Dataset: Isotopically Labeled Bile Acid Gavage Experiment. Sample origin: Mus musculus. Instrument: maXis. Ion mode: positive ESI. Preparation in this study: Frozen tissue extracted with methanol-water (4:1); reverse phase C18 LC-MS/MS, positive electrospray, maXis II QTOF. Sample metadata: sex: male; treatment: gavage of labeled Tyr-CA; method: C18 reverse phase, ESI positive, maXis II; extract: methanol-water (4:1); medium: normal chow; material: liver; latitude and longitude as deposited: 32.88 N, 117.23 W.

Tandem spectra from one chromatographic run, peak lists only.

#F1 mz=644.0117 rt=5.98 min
mz,intensity
644.0074,4
385.2716,3
383.2474,4
362.2725,7
361.2761,18
337.2704,5
284.0197,11
283.0191,100
265.0081,7
203.1799,4
203.0549,3
119.0846,3
105.0725,4

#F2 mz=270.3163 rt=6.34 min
mz,intensity
270.3168,100
187.2231,4
186.2209,29
184.2080,5
184.0732,15
154.9425,10
136.9316,22
124.9967,6
118.9203,9

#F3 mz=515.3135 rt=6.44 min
mz,intensity
478.3282,5
460.2519,16
459.2487,100
314.2786,3
313.2744,24
146.9816,18
104.1070,40
86.0965,4

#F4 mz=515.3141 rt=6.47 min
mz,intensity
460.2526,22
459.2482,100
314.2762,5
313.2747,33
146.9819,21
104.1065,37
86.0972,6

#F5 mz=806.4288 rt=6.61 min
mz,intensity
804.5451,6
802.9931,3
788.4159,3
770.4197,4
655.1362,4
608.3618,4
590.3395,6
561.3291,13
560.3350,39
546.3409,7
545.3386,33
544.3380,100
543.3232,5
542.3255,11
541.3335,3
522.3582,15
511.8040,4
487.2661,4
486.2664,19
485.2644,69
482.3234,4
463.2128,4
350.1465,4
342.3107,10
341.3043,52
339.2898,6
220.0357,5
193.0818,4
184.0736,64
170.0806,6
152.0700,6
146.9801,9
122.0627,5
104.1077,66
86.0962,4

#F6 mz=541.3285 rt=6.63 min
mz,intensity
486.2687,17
485.2635,100
339.2898,15
184.0731,9
176.9917,3
146.9822,17
104.1069,36

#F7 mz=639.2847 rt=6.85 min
mz,intensity
639.2817,95
583.2552,7
560.3365,32
542.3242,12
496.2444,6
495.2390,17
478.2348,9
477.2287,30
469.2247,3
465.2359,7
460.2209,4
459.7219,4
459.2172,15
439.2069,4
421.1934,5
391.0333,9
373.0230,7
341.3061,100
335.0028,5
324.0820,3
316.9942,7
298.9816,5
294.0776,9
286.9900,3
228.9779,9
220.0369,6
210.9654,6
192.9596,3
188.0913,17
184.0745,19
170.0820,4
154.9425,5
140.0694,8
122.0613,12

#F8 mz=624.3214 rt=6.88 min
mz,intensity
622.0289,100
558.0157,3
540.0060,11
477.9896,5
475.9947,3
443.2531,3
393.9719,3
341.3057,5
283.0192,5

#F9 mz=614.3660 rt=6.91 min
mz,intensity
611.3494,4
562.3439,4
561.3417,11
560.3311,18
543.3323,7
542.3250,10
342.3069,31
341.3052,100
294.0735,7
276.0591,4
220.0374,11
181.0801,3
176.0910,21
159.0842,5
158.0806,29
140.0715,11
122.0590,9

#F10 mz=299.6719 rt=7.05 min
mz,intensity
296.0568,11
210.9670,10
198.9680,28
184.0749,100
180.9550,15
172.9564,20
166.0636,18
162.9454,16
158.0391,18
154.9444,16
136.9326,43
131.0008,26
124.9982,15
118.9191,19
112.9907,35
104.1069,43
95.0876,11
86.0954,22

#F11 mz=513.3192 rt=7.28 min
mz,intensity
343.3100,4
342.3075,17
341.3059,100
247.0562,4
155.0104,12
111.1156,4
109.1004,4
98.9853,6
95.0872,5

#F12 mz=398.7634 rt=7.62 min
mz,intensity
380.3184,15
379.3130,28
357.2264,19
355.2175,13
341.1755,16
339.2194,21
338.2130,20
337.2045,100
331.2210,16
319.1922,22
163.0171,18
142.9992,11
86.0969,12

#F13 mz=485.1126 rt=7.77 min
mz,intensity
485.1132,100
341.2959,3
181.0860,3

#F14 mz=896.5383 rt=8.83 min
mz,intensity
830.5635,12
829.5546,55
828.5516,100
771.4827,6
770.4813,26
769.4775,47
647.4871,3
646.4875,16
645.4872,43
623.5095,8
325.0032,3
184.0732,4
146.9823,13
86.0962,6

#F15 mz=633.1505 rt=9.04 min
mz,intensity
633.1501,100
631.4392,3
631.3127,2
611.3402,1
358.0678,2
357.0630,3
356.0755,2
355.0764,1
300.0645,1
299.0616,2
294.9380,2
294.8631,2
265.0997,2
226.9504,8
223.0600,3
200.9520,2
190.9289,1
184.0700,2
158.9641,4
90.9774,3

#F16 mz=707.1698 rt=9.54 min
mz,intensity
707.1691,76
226.9510,4
200.9547,10
185.0761,9
184.0733,100
158.9619,3
123.0401,3

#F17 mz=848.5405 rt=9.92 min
mz,intensity
845.5887,6
845.0756,5
782.5602,17
781.5546,53
780.5524,100
723.4894,5
722.4852,17
721.4797,45
598.4901,13
597.4862,31
576.5109,4
575.5063,9
226.9518,5
184.0736,11
146.9817,32
86.0977,4

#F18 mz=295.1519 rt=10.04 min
mz,intensity
295.1515,6
293.1696,14
293.1407,10
237.1089,27
235.0921,6
226.9522,14
179.0680,38
158.9631,44
123.0404,7
90.9765,100

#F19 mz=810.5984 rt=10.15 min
mz,intensity
810.5970,8
808.5826,10
808.4863,29
749.5078,3
625.5161,5
185.0768,6
184.0733,100
167.9805,3
146.9817,8

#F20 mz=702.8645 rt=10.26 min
mz,intensity
699.5917,3
699.4870,11
362.9277,14
294.9382,8
227.9531,5
226.9521,100
216.9239,6
209.0778,4
200.9523,5
195.1010,3
184.0708,4
158.9642,21
123.0414,4
90.9746,4

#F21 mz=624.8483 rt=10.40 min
mz,intensity
623.0322,17
622.0281,100
558.0082,3
540.0077,11
477.9846,3
475.9966,4
393.9727,5
226.9512,19
216.9228,12
200.9531,4
158.9626,9

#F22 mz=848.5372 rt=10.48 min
mz,intensity
845.7114,3
782.5510,12
781.5572,52
780.5510,100
723.4796,6
722.4811,14
721.4791,34
598.4928,10
597.4892,34
576.5054,3
575.5079,10
465.2411,4
420.8861,5
404.9145,3
378.9189,7
362.9307,3
336.9297,5
295.1181,3
253.1393,3
253.1011,4
243.9431,3
239.0926,4
226.9505,28
218.9170,3
216.9239,7
205.0856,4
200.9516,9
193.0811,5
179.0686,6
163.0711,3
158.9639,9
146.9815,41
137.0596,4
123.0426,6

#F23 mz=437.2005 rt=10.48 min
mz,intensity
437.1961,100
435.2010,8
377.2191,6
349.2051,5
323.1514,4
309.1284,5
281.1356,9
279.1164,5
267.1222,6
265.1011,4
263.1606,5
261.1117,5
253.1040,6
251.1262,12
239.0914,6
237.1093,15
235.1292,9
235.0960,7
221.1148,9
219.0966,6
216.9191,6
209.0810,8
207.0999,6
205.0827,7
193.0810,17
191.0665,7
184.8872,7
181.0836,7
179.0684,10
163.0715,5
163.0010,5
158.9650,5
152.0792,5
137.0574,6
123.0413,16
121.0618,9

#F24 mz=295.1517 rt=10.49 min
mz,intensity
295.1526,6
293.1708,3
293.1369,7
237.1094,29
236.0972,4
235.0959,8
226.9531,8
195.0980,6
181.0869,6
179.0673,17
163.0736,6
158.9646,28
123.0434,5
90.9766,100

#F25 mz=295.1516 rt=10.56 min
mz,intensity
295.1512,10
293.1383,10
254.2830,4
237.1107,17
226.9489,15
195.1009,6
179.0683,20
158.9634,44
123.0432,8
90.9767,100

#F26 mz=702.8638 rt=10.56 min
mz,intensity
430.9147,6
362.9287,15
294.9410,5
227.9568,4
226.9511,100
216.9239,4
158.9639,24
90.9778,5

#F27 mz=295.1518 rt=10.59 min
mz,intensity
295.1496,12
293.1647,5
293.1348,11
237.1082,20
235.1291,8
235.0931,8
226.9510,7
221.1146,5
195.1003,9
179.0674,24
158.9645,33
123.0396,5
90.9762,100

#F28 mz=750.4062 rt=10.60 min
mz,intensity
713.3860,4
712.3829,18
711.3803,53
710.3835,48
709.3798,100
226.9516,7
216.9220,3

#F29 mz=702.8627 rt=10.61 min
mz,intensity
430.9144,5
362.9250,16
294.9369,4
227.9547,4
226.9511,100
200.9521,4
158.9636,22
90.9769,6

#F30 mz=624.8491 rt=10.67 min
mz,intensity
623.0349,15
622.0294,100
558.0137,5
540.0096,13
477.9902,4
352.8972,4
226.9515,41
218.9217,7
216.9244,24
200.9526,11
158.9637,17
90.9772,6
